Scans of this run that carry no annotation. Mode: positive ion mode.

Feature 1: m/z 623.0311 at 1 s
393.9731[22]; 413.9722[14]; 455.9871[20]; 457.9745[9]; 475.9950[24]; 477.9882[24]
540.0057[100]; 541.0089[9]; 558.0172[20]; 623.0327[87]

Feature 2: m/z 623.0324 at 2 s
287.9439[14]; 393.9713[13]; 415.9719[18]; 455.9893[16]; 475.9981[23]; 477.9877[42]
540.0060[99]; 541.0115[12]; 558.0167[34]; 623.0306[100]

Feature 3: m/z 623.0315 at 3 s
331.9518[13]; 351.9603[14]; 353.9585[19]; 455.9850[17]; 475.9934[37]; 477.9881[29]
540.0042[100]; 541.0039[15]; 558.0152[20]; 623.0332[75]

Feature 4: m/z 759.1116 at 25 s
121.0640[67]; 138.0921[24]; 182.0795[6]; 346.7221[6]; 401.1034[5]; 544.1620[6]
579.0867[6]; 622.0276[100]; 623.0325[8]; 624.0410[5]

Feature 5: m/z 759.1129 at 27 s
121.0633[43]; 122.0659[4]; 138.0891[28]; 204.0625[5]; 235.0058[4]; 479.1279[4]
540.0094[6]; 622.0273[100]; 623.0323[15]; 624.0349[4]

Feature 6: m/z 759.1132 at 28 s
121.0622[43]; 122.0649[8]; 138.0919[33]; 140.0682[7]; 186.0774[6]; 249.9803[5]
429.9590[6]; 594.0819[5]; 622.0279[100]; 623.0339[10]

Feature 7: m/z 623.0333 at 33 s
329.9532[9]; 393.9707[20]; 415.9725[16]; 455.9873[14]; 475.9888[17]; 477.9931[34]
540.0068[70]; 541.0110[12]; 558.0152[26]; 623.0308[100]

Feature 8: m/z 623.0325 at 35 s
393.9701[18]; 413.9787[15]; 415.9770[14]; 455.9906[11]; 475.9966[24]; 477.9910[32]
540.0044[84]; 541.0125[17]; 558.0175[23]; 623.0319[100]

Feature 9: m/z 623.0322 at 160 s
287.9467[11]; 393.9683[21]; 415.9732[18]; 455.9919[19]; 475.9904[30]; 477.9906[34]
540.0071[100]; 541.0033[12]; 558.0191[42]; 623.0339[83]

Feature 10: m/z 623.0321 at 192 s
391.9696[10]; 393.9684[21]; 413.9764[21]; 415.9687[11]; 455.9877[12]; 475.9938[14]
477.9930[28]; 540.0085[100]; 558.0181[37]; 623.0327[76]

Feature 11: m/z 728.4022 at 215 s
112.0898[14]; 187.1448[14]; 233.0963[14]; 300.1609[14]; 371.1922[100]; 456.2682[13]
529.2747[14]; 596.3665[15]; 634.8721[14]; 728.4020[31]

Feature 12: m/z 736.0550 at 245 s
115.0365[11]; 130.9999[11]; 217.1244[14]; 240.0919[12]; 279.1535[11]; 410.1884[12]
433.7639[12]; 552.2008[12]; 644.0132[100]; 645.0159[17]

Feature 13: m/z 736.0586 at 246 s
115.0402[18]; 398.9731[7]; 547.0138[7]; 564.7762[7]; 599.1413[9]; 604.9455[8]
630.3021[7]; 644.0104[100]; 644.1221[9]; 645.0132[23]

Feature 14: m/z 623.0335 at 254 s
393.9696[20]; 413.9768[21]; 415.9696[20]; 455.9832[17]; 475.9922[30]; 477.9936[31]
540.0046[72]; 541.0090[13]; 558.0137[30]; 623.0311[100]

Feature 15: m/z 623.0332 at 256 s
248.9797[9]; 309.9584[12]; 393.9697[16]; 413.9767[15]; 455.9879[32]; 477.9880[49]
540.0050[100]; 541.0176[12]; 558.0203[21]; 623.0329[80]

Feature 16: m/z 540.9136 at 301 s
152.9963[23]; 202.9516[16]; 210.0670[34]; 352.9465[100]; 354.9444[28]; 355.9574[16]
379.0331[96]; 380.0383[33]; 381.0331[54]; 540.9134[32]

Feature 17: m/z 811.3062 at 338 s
137.0542[7]; 277.0713[8]; 346.3338[7]; 391.1654[7]; 409.1653[13]; 425.1369[100]
426.1384[37]; 427.1320[11]; 459.1851[8]; 609.2845[8]

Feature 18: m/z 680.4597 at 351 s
99.0465[26]; 309.2048[20]; 381.0453[18]; 409.1580[19]; 421.1139[19]; 559.8500[22]
579.2572[18]; 621.0236[22]; 677.1568[22]; 680.4588[100]

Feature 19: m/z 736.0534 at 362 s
95.9824[14]; 115.0356[33]; 184.0656[18]; 187.1258[16]; 200.1949[15]; 419.9649[17]
437.1942[16]; 624.0251[15]; 644.0089[100]; 646.0424[19]

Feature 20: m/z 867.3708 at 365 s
211.0193[4]; 437.1912[9]; 438.1993[6]; 453.1675[100]; 454.1697[31]; 454.2344[4]
455.1695[21]; 456.1707[7]; 456.9853[4]; 707.9703[3]

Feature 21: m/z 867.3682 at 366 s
437.1884[9]; 450.4136[3]; 453.0584[3]; 453.1656[100]; 454.1700[26]; 454.2196[3]
455.1627[12]; 591.0660[2]; 626.0559[3]; 643.9966[3]

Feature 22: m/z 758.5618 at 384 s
86.0963[14]; 120.9855[15]; 151.0056[14]; 184.0731[100]; 247.1036[15]; 272.0847[16]
457.1774[15]; 484.2329[16]; 714.0408[14]; 758.5596[19]

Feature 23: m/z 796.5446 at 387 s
115.0299[22]; 209.0747[17]; 282.2755[26]; 333.2129[17]; 465.1679[21]; 586.4363[17]
645.0593[20]; 667.0233[20]; 725.2968[21]; 796.5552[100]

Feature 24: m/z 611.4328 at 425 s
115.9531[11]; 132.1013[10]; 197.9289[14]; 244.9399[11]; 265.0970[11]; 280.9701[10]
317.2083[100]; 337.1661[10]; 387.1312[11]; 577.3318[11]

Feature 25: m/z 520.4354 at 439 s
119.0473[10]; 147.0006[12]; 172.8813[10]; 242.2828[100]; 243.2901[48]; 301.1476[11]
302.1812[12]; 399.2077[10]; 449.2892[10]; 458.3258[11]

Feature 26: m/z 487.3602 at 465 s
82.0698[10]; 107.0481[9]; 162.1130[9]; 163.1092[14]; 173.1006[10]; 189.1759[9]
194.0739[11]; 198.8664[9]; 283.2799[9]; 487.3571[100]

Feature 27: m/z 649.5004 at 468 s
86.1000[17]; 266.2892[14]; 317.2510[15]; 321.2405[100]; 323.2237[14]; 351.2496[15]
368.7107[15]; 588.4078[14]; 607.3146[13]; 647.3348[26]

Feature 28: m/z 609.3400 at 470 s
104.1043[9]; 184.0698[7]; 302.2087[8]; 307.2158[7]; 311.2509[19]; 344.2250[9]
467.9551[7]; 560.9374[8]; 607.3228[12]; 609.3406[100]

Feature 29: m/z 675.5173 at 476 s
122.8908[7]; 144.0605[8]; 184.0694[11]; 245.2353[7]; 281.1098[7]; 321.2408[100]
322.2471[20]; 377.2662[41]; 393.3706[6]; 501.3716[7]

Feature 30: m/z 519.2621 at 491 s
266.2798[8]; 301.2390[8]; 307.1118[13]; 383.2574[7]; 417.1025[7]; 456.2690[7]
477.2470[7]; 480.2699[8]; 481.3727[8]; 519.2629[100]

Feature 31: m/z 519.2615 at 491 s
121.0642[9]; 194.0799[10]; 220.8398[8]; 294.2790[9]; 307.1108[11]; 308.1140[8]
403.2726[10]; 419.2321[9]; 443.2841[10]; 519.2631[100]

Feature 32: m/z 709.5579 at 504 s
184.0701[9]; 332.2868[6]; 353.1562[6]; 353.2675[83]; 354.2683[14]; 377.3061[7]
378.3326[14]; 379.2823[100]; 380.2854[15]; 707.4011[5]

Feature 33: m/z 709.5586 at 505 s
184.0756[5]; 351.2558[4]; 353.2648[100]; 354.1874[3]; 354.2689[23]; 355.2692[5]
377.3093[7]; 379.2830[87]; 380.2833[25]; 381.2983[7]

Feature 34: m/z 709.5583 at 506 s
184.0752[11]; 349.2757[3]; 350.2834[3]; 351.2507[3]; 352.2470[3]; 353.2659[100]
354.2676[23]; 379.2824[85]; 380.2862[30]; 381.2856[3]

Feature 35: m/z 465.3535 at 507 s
166.0957[15]; 184.9590[15]; 203.1020[15]; 227.0744[14]; 311.2936[95]; 312.2953[19]
328.3184[31]; 353.2302[14]; 368.3512[100]; 465.3529[57]

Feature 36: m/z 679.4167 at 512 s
321.2353[14]; 325.2067[11]; 349.2695[8]; 353.2622[18]; 379.2801[20]; 380.2833[8]
551.3280[18]; 664.4630[7]; 677.4100[8]; 679.4161[100]

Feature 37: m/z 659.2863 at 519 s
136.0603[15]; 203.1251[16]; 282.2777[14]; 301.1393[21]; 325.2139[14]; 345.2366[15]
398.1797[21]; 583.2483[22]; 607.3978[15]; 659.2871[100]

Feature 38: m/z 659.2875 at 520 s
129.0961[7]; 181.0814[10]; 240.0396[9]; 298.1448[8]; 301.2557[7]; 310.1706[8]
495.2697[9]; 598.4313[8]; 628.9008[9]; 659.2870[100]

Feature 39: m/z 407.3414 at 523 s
95.0847[10]; 119.0841[9]; 149.0249[11]; 183.0837[10]; 199.1359[10]; 264.2710[33]
265.2729[22]; 269.0210[12]; 289.0745[11]; 407.3423[100]

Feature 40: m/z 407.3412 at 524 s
86.0962[17]; 125.9774[13]; 135.1110[11]; 184.0707[40]; 195.0878[11]; 245.0421[11]
255.0945[11]; 264.2643[32]; 266.2629[12]; 407.3419[100]

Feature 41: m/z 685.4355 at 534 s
121.0598[10]; 125.0821[10]; 157.1206[10]; 184.0770[21]; 210.9273[13]; 407.2709[12]
665.4490[16]; 668.3906[11]; 682.5150[10]; 685.4376[100]

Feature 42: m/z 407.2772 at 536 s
104.0604[46]; 109.1046[35]; 137.0033[35]; 176.0030[38]; 195.1030[35]; 250.1784[100]
276.9559[39]; 283.2585[36]; 325.2818[40]; 407.2788[37]

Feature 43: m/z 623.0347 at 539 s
411.9796[18]; 413.9684[18]; 455.9868[25]; 475.9924[37]; 477.9901[77]; 478.9945[17]
540.0042[100]; 558.0147[35]; 620.4209[18]; 623.0319[92]

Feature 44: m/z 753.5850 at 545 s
146.9811[13]; 184.0715[67]; 185.0862[8]; 280.2336[8]; 381.2975[19]; 381.7944[9]
395.2742[100]; 396.2789[39]; 573.4762[14]; 583.3260[8]

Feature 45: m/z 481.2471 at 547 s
109.1026[16]; 115.0558[10]; 178.8042[11]; 181.0548[10]; 261.8638[10]; 425.1763[27]
441.2996[11]; 443.1880[10]; 443.3262[11]; 481.2473[100]

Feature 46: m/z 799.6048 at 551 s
104.1049[8]; 146.0237[9]; 184.0726[100]; 274.2070[9]; 381.2987[23]; 382.2985[13]
441.2970[37]; 442.2994[14]; 545.2608[10]; 661.6152[10]

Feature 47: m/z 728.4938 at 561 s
117.0879[19]; 184.0727[100]; 342.7807[17]; 589.5637[21]; 591.5366[47]; 685.4416[21]
686.4324[36]; 687.4496[23]; 726.5050[26]; 726.5562[25]

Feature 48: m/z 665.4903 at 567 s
264.2678[31]; 282.2831[18]; 313.2665[25]; 353.2363[34]; 354.2304[22]; 469.4093[18]
495.2635[34]; 551.3261[17]; 551.3433[18]; 665.4977[100]

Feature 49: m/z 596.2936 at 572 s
131.0821[15]; 184.0740[15]; 300.3117[27]; 309.1742[15]; 310.3127[29]; 311.2995[16]
497.2845[19]; 537.3116[23]; 594.5905[21]; 596.2915[100]

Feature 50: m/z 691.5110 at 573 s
97.0998[16]; 114.1429[16]; 184.0756[17]; 282.2747[15]; 353.2310[23]; 409.2507[23]
549.4887[24]; 550.4897[38]; 551.4980[35]; 691.5114[100]

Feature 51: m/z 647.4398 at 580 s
95.0865[42]; 187.0902[41]; 264.2673[69]; 569.3889[39]; 587.4144[49]; 644.4039[42]
644.5290[77]; 645.4141[100]; 645.4656[47]; 645.6039[39]

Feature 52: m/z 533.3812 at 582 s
107.0481[57]; 109.1018[38]; 120.0798[50]; 195.0754[40]; 195.0985[45]; 282.2986[49]
400.3684[40]; 516.3807[57]; 531.3970[80]; 533.3749[100]

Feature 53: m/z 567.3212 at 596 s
282.2775[14]; 284.2958[11]; 300.3077[6]; 310.3101[7]; 312.3153[5]; 327.3334[7]
441.2047[5]; 497.2811[5]; 565.3387[14]; 567.3217[100]

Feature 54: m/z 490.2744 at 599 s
107.0832[16]; 121.0619[16]; 137.1311[18]; 149.1509[16]; 167.0656[18]; 256.1943[16]
376.1217[18]; 383.2915[25]; 487.4106[21]; 490.2749[100]

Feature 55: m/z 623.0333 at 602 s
292.9221[18]; 354.9350[16]; 393.9706[33]; 455.9858[26]; 475.9954[30]; 477.9897[25]
540.0065[92]; 541.0062[19]; 558.0122[33]; 623.0336[100]

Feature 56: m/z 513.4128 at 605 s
95.0827[9]; 97.0800[10]; 147.1106[9]; 248.2204[10]; 270.2483[10]; 283.2586[19]
383.8875[9]; 457.2872[13]; 469.3278[18]; 513.4128[100]

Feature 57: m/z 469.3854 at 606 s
192.0495[9]; 221.2326[7]; 252.0053[8]; 315.2040[7]; 414.8473[9]; 425.2729[14]
426.2654[10]; 440.2981[49]; 441.2985[20]; 469.3852[100]

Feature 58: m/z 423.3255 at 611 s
128.1061[7]; 142.1203[6]; 156.1034[5]; 158.1490[5]; 174.1513[6]; 321.1720[5]
349.2185[9]; 385.2247[5]; 407.2964[12]; 423.3254[100]

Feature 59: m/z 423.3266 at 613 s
110.0977[7]; 111.0422[8]; 112.8679[6]; 156.0983[18]; 199.1500[7]; 201.0594[7]
261.2562[7]; 387.2445[7]; 394.2824[7]; 423.3257[100]

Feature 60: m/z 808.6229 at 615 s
108.0855[17]; 115.0707[15]; 124.9978[15]; 184.0734[74]; 219.1739[100]; 272.1636[17]
351.2723[16]; 471.3677[16]; 679.4782[18]; 805.5178[16]

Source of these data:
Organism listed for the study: Homo sapiens
Acquired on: maXis
Preparation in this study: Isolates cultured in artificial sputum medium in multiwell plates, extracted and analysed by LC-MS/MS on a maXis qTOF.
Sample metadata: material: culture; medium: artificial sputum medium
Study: CF Strains ASM Media
Accession: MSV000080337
